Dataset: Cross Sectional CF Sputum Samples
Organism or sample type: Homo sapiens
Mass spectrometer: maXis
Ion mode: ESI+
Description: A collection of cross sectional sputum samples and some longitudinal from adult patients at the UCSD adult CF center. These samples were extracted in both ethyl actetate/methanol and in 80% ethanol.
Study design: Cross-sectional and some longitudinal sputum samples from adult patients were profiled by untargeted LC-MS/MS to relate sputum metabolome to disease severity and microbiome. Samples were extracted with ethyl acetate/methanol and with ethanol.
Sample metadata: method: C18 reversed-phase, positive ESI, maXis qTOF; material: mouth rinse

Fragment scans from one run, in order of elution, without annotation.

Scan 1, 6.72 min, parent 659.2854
[81.0491,8]
[95.0672,8]
[133.0828,8]
[135.9883,7]
[161.1006,9]
[173.0715,8]
[186.1161,10]
[332.2870,6]
[343.3246,8]
[355.0331,7]
[384.3753,11]
[391.1572,9]
[503.5210,7]
[515.1135,7]
[526.1765,7]
[583.2396,14]
[639.2971,15]
[659.2842,100]

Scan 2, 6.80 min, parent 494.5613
[140.0475,5]
[160.9415,7]
[173.8778,7]
[180.0609,7]
[208.8793,8]
[217.1951,6]
[242.2442,7]
[254.2765,7]
[278.1101,6]
[313.7067,7]
[338.3404,8]
[385.2446,6]
[391.1313,6]
[395.2506,6]
[419.2298,6]
[431.2984,5]
[492.5065,6]
[494.5602,100]

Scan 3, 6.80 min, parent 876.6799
[104.0930,4]
[146.9681,6]
[167.0335,4]
[184.0619,100]
[205.0926,4]
[291.1288,4]
[337.0953,5]
[338.0991,5]
[367.2155,4]
[522.5975,6]
[523.5952,5]
[553.2469,12]
[554.2558,4]
[621.3417,7]
[821.5241,4]
[873.6607,6]
[874.6564,8]
[876.6855,17]

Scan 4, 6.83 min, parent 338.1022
[95.0690,87]
[132.8534,61]
[134.0017,57]
[148.0717,62]
[162.0430,60]
[189.1004,57]
[195.9912,61]
[227.0784,64]
[231.1323,88]
[256.2903,100]
[258.1651,77]
[267.2610,61]
[283.1588,57]
[296.0577,68]
[296.1436,74]
[318.2830,58]
[321.7147,62]
[336.1847,57]

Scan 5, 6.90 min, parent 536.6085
[102.0517,13]
[121.0840,10]
[168.0295,10]
[261.1087,13]
[265.2371,10]
[270.3090,14]
[274.1626,10]
[282.2689,25]
[283.2600,14]
[297.3180,10]
[350.1914,10]
[365.0970,11]
[398.3634,11]
[443.2353,10]
[497.2903,11]
[533.7502,10]
[534.5545,15]
[536.6097,100]

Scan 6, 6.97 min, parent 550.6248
[89.0416,13]
[102.0497,15]
[107.0340,11]
[117.0748,10]
[119.0684,11]
[132.9727,14]
[133.0461,11]
[223.0471,10]
[223.1213,11]
[225.0438,10]
[282.3111,10]
[323.0035,10]
[374.1203,11]
[386.8855,11]
[459.3391,14]
[494.5507,10]
[508.5489,13]
[550.6259,100]

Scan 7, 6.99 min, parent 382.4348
[97.0823,13]
[107.0319,16]
[111.0617,10]
[119.0840,11]
[153.0629,10]
[171.0816,13]
[181.0147,15]
[199.1097,12]
[214.2463,10]
[216.7649,11]
[242.2865,12]
[244.9706,10]
[286.1004,12]
[312.3177,9]
[322.3142,10]
[324.3242,13]
[327.1540,14]
[382.4355,100]

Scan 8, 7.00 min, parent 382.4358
[111.0910,5]
[133.0507,5]
[137.0942,5]
[153.0580,6]
[158.1742,6]
[181.0549,5]
[186.2084,5]
[214.2426,12]
[232.8251,4]
[242.8438,4]
[264.0146,6]
[292.8208,5]
[294.2717,5]
[304.1162,4]
[324.3280,7]
[353.1964,4]
[355.9289,5]
[382.4351,100]

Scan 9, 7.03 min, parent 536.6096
[100.0929,10]
[133.0668,11]
[133.0921,15]
[228.0661,10]
[268.3090,22]
[282.0430,12]
[282.2701,65]
[283.2776,15]
[284.2863,15]
[284.3228,16]
[299.3050,14]
[356.1280,11]
[382.4294,10]
[493.5594,14]
[495.2498,10]
[499.2749,12]
[534.5694,20]
[536.6107,100]

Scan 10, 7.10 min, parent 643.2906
[123.0940,9]
[148.0765,9]
[163.9517,9]
[171.0034,9]
[180.0795,12]
[199.0842,9]
[215.1374,9]
[218.9007,9]
[302.7929,9]
[341.1948,9]
[341.2517,9]
[353.1789,14]
[369.2296,9]
[418.1558,9]
[434.1640,10]
[441.2885,9]
[536.5989,9]
[643.2902,100]

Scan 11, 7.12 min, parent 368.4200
[83.0664,15]
[111.0680,13]
[169.1938,15]
[170.0457,10]
[174.9746,12]
[188.0523,13]
[193.1103,12]
[198.0788,11]
[200.1912,12]
[256.2523,12]
[284.2808,11]
[294.2718,12]
[297.3284,10]
[299.3130,12]
[324.3165,17]
[325.3264,18]
[352.3575,11]
[368.4201,100]

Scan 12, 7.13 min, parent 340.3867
[98.9938,13]
[104.0579,7]
[109.0821,14]
[131.0402,15]
[149.0751,8]
[163.0672,12]
[222.0062,9]
[227.8739,7]
[239.1159,9]
[240.1345,11]
[240.2177,8]
[254.1721,15]
[266.1153,7]
[280.1297,13]
[296.1415,15]
[327.1360,10]
[338.3335,18]
[340.3888,100]

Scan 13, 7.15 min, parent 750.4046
[101.0531,14]
[137.1221,14]
[184.0633,83]
[185.0636,20]
[217.0665,14]
[261.1509,14]
[283.2661,14]
[361.2594,13]
[385.2701,19]
[386.2707,21]
[534.2787,15]
[629.5453,16]
[693.4624,14]
[709.3812,100]
[710.3875,58]
[711.3774,58]
[712.3715,54]
[748.6272,15]

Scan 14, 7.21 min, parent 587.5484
[80.9276,5]
[113.1121,5]
[148.0068,6]
[173.9858,5]
[176.0541,5]
[181.9337,5]
[184.8764,6]
[199.1606,5]
[226.9419,7]
[238.0109,6]
[239.1225,5]
[271.2185,6]
[319.1250,7]
[362.2393,8]
[438.5106,5]
[575.7997,6]
[585.4724,10]
[587.5489,100]

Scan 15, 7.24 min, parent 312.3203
[60.9566,8]
[85.0847,8]
[89.0586,10]
[147.0842,8]
[150.9990,9]
[172.0739,10]
[183.0884,8]
[184.8751,8]
[197.1009,9]
[198.2077,8]
[201.1179,9]
[206.0535,9]
[208.1764,8]
[227.1934,12]
[254.1566,9]
[256.2567,12]
[310.2977,12]
[312.3190,100]

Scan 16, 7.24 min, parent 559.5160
[98.9643,6]
[157.9594,4]
[158.9567,4]
[178.0846,5]
[203.8847,5]
[224.0520,5]
[238.9071,4]
[260.9520,4]
[283.0991,5]
[298.3030,5]
[304.1061,4]
[358.0364,5]
[415.2513,5]
[514.7171,5]
[541.4852,5]
[553.2424,5]
[557.4241,4]
[559.5175,100]

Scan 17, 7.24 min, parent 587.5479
[124.0712,9]
[164.0921,6]
[237.0915,8]
[256.2844,5]
[260.0792,6]
[270.2697,5]
[282.2668,5]
[282.3036,5]
[283.1994,5]
[284.2676,5]
[327.1723,7]
[346.9962,5]
[372.2313,10]
[389.8986,5]
[460.3371,5]
[543.4808,6]
[585.4775,12]
[587.5472,100]

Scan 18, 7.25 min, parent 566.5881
[98.1057,11]
[184.8736,17]
[282.2747,43]
[284.2795,11]
[297.2807,11]
[300.3015,18]
[310.3046,100]
[311.3065,17]
[327.0792,24]
[327.1556,11]
[328.3408,16]
[383.1311,33]
[439.2017,74]
[440.2011,42]
[495.2586,25]
[495.3174,13]
[520.5787,12]
[564.6406,11]

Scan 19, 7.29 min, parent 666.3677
[159.0707,9]
[215.1332,10]
[271.1976,8]
[279.1081,8]
[335.1689,21]
[336.1729,11]
[365.2986,9]
[433.1505,16]
[453.1180,38]
[509.1837,44]
[510.1857,15]
[565.2421,30]
[566.2479,12]
[621.3077,100]
[621.4418,9]
[622.3162,35]
[623.3115,17]
[646.3101,11]

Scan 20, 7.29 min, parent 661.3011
[143.0969,9]
[215.1332,9]
[233.0073,9]
[243.1663,8]
[279.1425,10]
[335.1712,11]
[351.2118,8]
[453.1222,11]
[454.1072,8]
[509.1831,12]
[565.2410,15]
[621.2964,9]
[643.2908,100]
[644.2950,27]
[645.2944,24]
[658.4092,9]
[658.7510,8]
[659.4661,16]

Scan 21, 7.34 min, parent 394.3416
[119.0515,11]
[133.0736,12]
[134.0818,36]
[135.0861,14]
[154.0336,12]
[172.0791,13]
[228.1321,12]
[254.1057,13]
[271.1854,12]
[281.0789,15]
[291.1705,17]
[322.2501,15]
[323.2488,16]
[329.2442,11]
[337.1608,11]
[391.3871,12]
[392.1075,18]
[394.3434,100]

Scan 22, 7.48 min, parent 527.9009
[89.0422,21]
[90.0454,8]
[97.0863,8]
[117.0752,8]
[133.0719,17]
[146.0827,8]
[155.0838,9]
[166.0785,20]
[177.1006,27]
[188.0876,23]
[199.1156,8]
[221.1273,17]
[232.1161,10]
[270.2727,10]
[469.4103,8]
[524.5998,100]
[525.2870,12]
[525.5991,31]

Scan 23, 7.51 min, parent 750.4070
[115.0571,8]
[162.0862,8]
[184.0632,50]
[216.9148,22]
[226.9401,15]
[231.0690,8]
[244.1529,8]
[253.0577,8]
[288.0776,10]
[364.2581,12]
[385.2685,13]
[607.5110,8]
[647.8924,8]
[708.3613,8]
[709.3802,100]
[710.3805,30]
[711.3766,57]
[747.5779,14]

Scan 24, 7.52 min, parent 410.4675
[90.9618,7]
[93.0482,5]
[93.9364,7]
[109.0826,12]
[110.0915,7]
[124.9828,5]
[184.0551,6]
[186.2082,5]
[188.0957,6]
[208.8794,7]
[214.2489,5]
[217.2245,6]
[239.0603,6]
[242.2675,6]
[258.9066,7]
[265.2693,6]
[371.8433,5]
[410.4678,100]

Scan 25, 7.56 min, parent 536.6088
[47.0441,7]
[68.0725,8]
[109.0875,10]
[131.0721,7]
[134.0018,7]
[184.8876,7]
[218.9039,8]
[226.9415,9]
[255.2254,7]
[270.2661,8]
[282.2722,88]
[283.2741,28]
[284.2686,8]
[284.2916,17]
[299.3002,16]
[508.5418,13]
[534.5584,26]
[536.6057,100]

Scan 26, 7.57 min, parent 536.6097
[97.0843,11]
[134.9904,19]
[148.0768,12]
[186.8792,12]
[201.0587,13]
[206.8905,12]
[271.2673,16]
[281.2833,15]
[282.2722,100]
[283.2807,45]
[284.3313,13]
[299.2987,35]
[300.2943,18]
[358.1492,11]
[533.5212,12]
[533.5533,12]
[534.5558,28]
[536.6083,87]

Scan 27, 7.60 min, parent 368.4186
[84.0333,15]
[94.0502,11]
[105.0501,12]
[160.0677,12]
[162.9861,13]
[173.1317,16]
[174.9677,10]
[184.8704,11]
[202.8866,12]
[219.9376,11]
[223.1214,12]
[268.2568,14]
[282.3168,12]
[309.0731,13]
[324.3271,10]
[325.3430,15]
[352.3825,15]
[368.4181,100]

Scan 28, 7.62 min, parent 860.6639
[133.0697,24]
[151.1355,16]
[175.0831,22]
[177.1018,18]
[184.0629,100]
[221.1270,17]
[265.1558,16]
[283.0099,16]
[522.6024,30]
[605.8356,17]
[666.4692,20]
[666.5037,19]
[725.5490,18]
[737.5366,19]
[796.6155,21]
[843.6413,16]
[857.7014,16]
[858.7357,18]

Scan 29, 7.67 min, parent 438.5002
[85.0790,8]
[128.9366,9]
[132.9772,11]
[146.9995,6]
[156.9837,6]
[161.0046,8]
[176.0499,8]
[184.8732,6]
[214.2411,15]
[226.9443,7]
[240.3007,6]
[242.2770,7]
[244.8428,6]
[269.0678,9]
[367.1737,9]
[379.2321,8]
[399.7928,7]
[438.4988,100]

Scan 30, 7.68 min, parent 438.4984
[45.9282,13]
[85.0845,14]
[100.0549,16]
[140.9690,13]
[154.0458,14]
[181.0387,14]
[184.0119,12]
[186.9877,16]
[189.1360,14]
[196.9722,12]
[212.0258,12]
[252.0939,12]
[270.3052,20]
[337.1750,13]
[399.7809,13]
[431.3811,14]
[436.4911,12]
[438.4971,100]
